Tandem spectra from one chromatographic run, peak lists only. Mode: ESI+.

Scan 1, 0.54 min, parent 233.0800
# +++, > 50 %
233.0801
# ++, 15–50 %
84.9604, 125.9871, 181.0384
# +, ≤ 15 %
162.9664, 208.9712, 100.9699, 116.9630, 128.9894, 136.9518, 197.0217, 196.9774, 206.9747, 209.0631, 209.9797, 187.0104, 102.9732, 113.9628, 144.0050, 100.0900, 75.9550, 105.0456

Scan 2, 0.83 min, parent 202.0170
# +++, > 50 %
159.9669, 84.9605
# ++, 15–50 %
141.9594, 136.9568, 148.9802, 177.9877, 120.0350, 86.1000, 155.9490, 97.9681, 116.9846, 144.9593, 115.9461, 84.0471, 160.9709, 193.9844, 140.9343, 113.9830, 164.9847
# +, ≤ 15 %
115.9802, 161.0101, 118.9455

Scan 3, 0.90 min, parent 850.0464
# +++, > 50 %
808.0013
# ++, 15–50 %
808.9984
# +, ≤ 15 %
675.9824, 245.9367, 451.9609, 132.9968, 246.9217, 167.9419, 165.9468, 431.9496, 225.9293, 317.9417, 159.0629, 810.0269, 233.0824, 319.9292, 476.9802, 388.3089, 472.9673, 244.9279, 370.9204, 523.9600

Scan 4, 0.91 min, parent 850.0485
# +++, > 50 %
808.0066
# ++, 15–50 %
809.0075, 675.9751, 850.0483
# +, ≤ 15 %
227.9289, 523.9604, 543.9741, 215.9706, 229.9250, 251.1640, 806.9250, 666.7882, 175.9849, 411.9398, 246.9241, 517.7960, 307.9915, 299.9332, 165.9407, 244.9719, 315.9479, 467.8215

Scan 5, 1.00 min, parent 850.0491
# +++, > 50 %
808.0062
# ++, 15–50 %
809.0040
# +, ≤ 15 %
246.9198, 675.9866, 212.9171, 228.9124, 696.8267, 271.9294, 247.9361, 562.8693, 850.0417, 563.9681, 236.9652, 245.9365, 250.9144, 227.9243, 380.7909, 451.9554, 218.8624, 330.9840, 262.0252, 694.0081

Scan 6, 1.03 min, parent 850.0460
# +++, > 50 %
807.9995
# ++, 15–50 %
809.0021, 245.9350, 227.9310
# +, ≤ 15 %
850.0482, 675.9745, 230.9213, 274.8908, 228.9137, 332.9555, 317.9403, 319.9288, 655.9502, 359.9491, 153.9896, 225.9093, 472.9657, 253.8607, 613.9512, 523.9392, 207.9314, 215.9653

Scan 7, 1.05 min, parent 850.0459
# +++, > 50 %
808.0024
# ++, 15–50 %
675.9872
# +, ≤ 15 %
245.9370, 809.0045, 299.9296, 228.9104, 850.0516, 543.9595, 328.9671, 225.9354, 391.9341, 182.9685, 359.9460, 227.9283, 256.9661, 208.9641, 164.9635, 563.9654, 193.9995, 246.9202, 337.9462, 454.2442

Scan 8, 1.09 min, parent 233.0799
# +++, > 50 %
233.0823
# ++, 15–50 %
84.9599, 190.9613, 193.0050, 181.0432, 125.9898, 105.0340
# +, ≤ 15 %
164.9878, 99.0814, 133.0169, 208.9727, 146.9977, 206.9978, 120.9812, 143.9962, 165.0233, 98.9872, 179.0130, 100.9329, 100.9731, 102.9448, 200.0146

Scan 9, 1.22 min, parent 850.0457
# +++, > 50 %
807.9996
# +, ≤ 15 %
808.9901, 850.0403, 228.9063, 248.9218, 675.9637, 543.9534, 225.9366, 165.9465, 563.9581, 676.9920, 212.9180, 245.9366, 469.9500, 288.0004, 611.4478, 233.9686, 506.7386, 523.9659, 624.9380, 207.9498, 276.9785

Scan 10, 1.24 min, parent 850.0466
# +++, > 50 %
807.9983
# ++, 15–50 %
809.0094
# +, ≤ 15 %
299.9287, 675.9821, 563.9697, 256.9669, 676.9922, 226.9208, 276.9250, 373.8123, 540.4409, 365.9356, 444.7734, 431.9436, 469.9704, 229.9248, 347.9904, 808.9579, 277.8835, 225.9288, 543.9697, 147.9547

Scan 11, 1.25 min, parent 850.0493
# +++, > 50 %
808.0016
# ++, 15–50 %
809.0062
# +, ≤ 15 %
227.9254, 245.9390, 228.9124, 655.9708, 850.0594, 248.9181, 543.9821, 359.9433, 212.9139, 523.9508, 175.9938, 155.0033, 412.9333, 309.9750, 723.6779, 500.9526, 280.2724, 474.9499, 677.0318, 656.9451

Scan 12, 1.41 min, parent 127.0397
# +++, > 50 %
84.9601, 127.0407
# ++, 15–50 %
109.0266, 102.9733
# +, ≤ 15 %
105.0258, 94.0246, 99.0154, 104.8754, 97.9935, 112.9172, 100.9875, 101.0578, 110.9775, 116.0023, 85.9615, 107.9504

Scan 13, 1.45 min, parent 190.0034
# +++, > 50 %
84.9605
# ++, 15–50 %
179.0224
# +, ≤ 15 %
181.0438, 100.9662, 98.9730, 143.0003, 144.9590, 88.9575, 180.9800, 133.9535, 162.9684, 148.9743, 118.9492, 145.0355, 90.9514, 170.9076, 174.0825, 131.9925, 160.9663, 162.0068, 165.9936, 170.9649

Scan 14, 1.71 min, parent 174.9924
# +++, > 50 %
84.9598
# ++, 15–50 %
85.9633, 105.0356
# +, ≤ 15 %
115.9546, 119.0002, 151.0302, 148.9792, 83.0486, 100.9899, 130.9785, 151.9362, 134.9586, 149.0140, 167.0265

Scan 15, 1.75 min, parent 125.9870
# +++, > 50 %
84.9596
# ++, 15–50 %
102.9715
# +, ≤ 15 %
109.0265, 89.9398, 106.9641, 80.0475, 110.9764, 99.0043, 119.0001

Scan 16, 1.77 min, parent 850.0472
# +++, > 50 %
808.0016
# +, ≤ 15 %
245.9356, 809.0054, 228.9149, 297.9248, 225.9271, 246.9200, 247.9410, 583.9647, 675.9850, 183.9495, 319.9377, 694.4395, 242.7999, 314.9472, 644.9533, 319.0048, 185.9483, 426.7485, 153.0018, 664.9443, 598.8399

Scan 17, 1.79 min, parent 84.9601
# +++, > 50 %
84.9593
# +, ≤ 15 %
84.0454, 85.1391

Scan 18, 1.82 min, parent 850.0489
# +++, > 50 %
808.0038
# ++, 15–50 %
808.9878
# +, ≤ 15 %
563.9709, 233.0738, 175.9894, 245.9409, 167.9409, 675.9865, 655.9833, 247.9284, 246.9269, 227.9306, 228.9075, 234.9680, 451.9537, 388.9962, 254.9764, 583.9783, 184.9684, 291.9983, 544.9673, 698.9944

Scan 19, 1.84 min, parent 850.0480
# +++, > 50 %
808.0032
# ++, 15–50 %
543.9652
# +, ≤ 15 %
245.9389, 809.0114, 810.0069, 299.9318, 675.9954, 155.9855, 850.0495, 236.9675, 431.9446, 225.9324, 129.9453, 246.9320, 183.9649, 391.9395, 174.9471, 290.9416, 451.9401, 487.4425, 648.6269, 286.9958

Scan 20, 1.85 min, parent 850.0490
# +++, > 50 %
807.9997
# ++, 15–50 %
809.0045
# +, ≤ 15 %
245.9385, 248.9163, 675.9772, 850.0367, 228.9060, 276.9493, 460.9918, 655.9592, 809.9993, 238.9563, 471.9799, 259.9454, 180.9756, 226.9368, 355.9502, 250.9104, 352.9885, 297.9387, 243.9374, 552.0272

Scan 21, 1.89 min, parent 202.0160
# +++, > 50 %
141.9605, 159.9708, 118.9434
# ++, 15–50 %
136.9537, 113.9657, 145.0195, 84.9592, 100.9340, 175.9894, 131.9774, 177.1155, 166.9569, 196.1400
# +, ≤ 15 %
108.1193, 100.9526, 145.0693, 178.9951, 114.9337, 145.1043, 109.1022, 167.9862, 177.9661

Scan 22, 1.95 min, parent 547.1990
# +++, > 50 %
337.1045
# ++, 15–50 %
338.1067
# +, ≤ 15 %
474.7767, 194.8855, 227.9044, 231.9437, 226.8466, 250.9465, 338.9836, 227.8225, 468.8841, 260.9381, 474.8922, 197.0097, 413.9721, 435.8130, 197.0350, 255.0289, 290.9480, 233.0864, 380.8696, 334.3376

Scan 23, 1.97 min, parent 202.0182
# +++, > 50 %
84.9591, 159.9720
# ++, 15–50 %
118.9440, 113.9662, 143.0029, 128.9378, 141.9611, 143.0769, 161.0072, 177.9845, 115.0486, 178.9959
# +, ≤ 15 %
151.0780, 167.9994, 148.9760, 97.0619, 195.9986, 133.0063, 165.0887, 131.9801, 97.9690, 142.9612

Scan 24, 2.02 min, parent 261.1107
# +++, > 50 %
261.1105
# ++, 15–50 %
84.9608, 100.9905
# +, ≤ 15 %
125.0302, 239.0552, 150.0892, 127.0290, 136.9524, 123.0837, 163.0763, 233.0697, 179.0034, 112.9944, 211.0107, 75.9468, 148.9899, 150.9752, 160.9899, 230.9373, 141.9556, 177.9956, 188.0560

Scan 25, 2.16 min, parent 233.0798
# +++, > 50 %
233.0824
# ++, 15–50 %
84.9609, 162.9725
# +, ≤ 15 %
193.0058, 125.9885, 131.9748, 146.9948, 174.9951, 143.9961, 116.9664, 163.0269, 144.9610, 196.9817, 141.9930, 165.0130, 162.0084, 145.0491, 223.0446, 159.9768, 183.0157, 140.9639, 145.0220

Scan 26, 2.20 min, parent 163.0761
# +++, > 50 %
84.9593, 163.0739
# ++, 15–50 %
105.0344
# +, ≤ 15 %
105.0158, 94.9963, 102.9712, 106.9947, 145.0212

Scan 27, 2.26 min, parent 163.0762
# +++, > 50 %
84.9592, 105.0349, 163.0775
# +, ≤ 15 %
102.9709, 151.0195, 139.0076, 118.9426, 137.1280, 98.9742, 150.0122, 85.9630, 106.9607, 111.0450, 145.9668, 102.0578, 116.9313, 120.9842, 143.9583, 114.9526, 133.9838, 127.0946, 117.9570

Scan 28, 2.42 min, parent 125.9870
# +++, > 50 %
84.9600
# ++, 15–50 %
81.0327
# +, ≤ 15 %
115.0297, 102.9725, 110.0349, 85.9638, 122.0397, 113.0250, 84.0817, 84.0435, 97.9321, 84.1071, 109.0266

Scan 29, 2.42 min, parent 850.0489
# +++, > 50 %
808.0038
# ++, 15–50 %
675.9866
# +, ≤ 15 %
809.0123, 850.0476, 563.9747, 245.9393, 212.9136, 288.0052, 388.9919, 391.9462, 222.0297, 683.3670, 215.9692, 226.9120, 452.9486, 247.9274, 248.9181, 693.9615, 265.0044, 236.9560, 295.7347, 329.9966

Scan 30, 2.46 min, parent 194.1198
# +++, > 50 %
135.0439, 194.1195
# ++, 15–50 %
107.0472
# +, ≤ 15 %
97.0643, 146.9926, 135.0822, 78.0588, 172.9729, 134.9854, 136.0503, 168.1050, 144.0130, 84.9600, 139.0093, 86.9518, 148.9681, 89.0576

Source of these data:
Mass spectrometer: maXis
Run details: run type: blank
Title: CMI - UVA Fecal Metabolomics 10.11.2018
Tags: CMI, GNPS, Fecal, Metabolomics
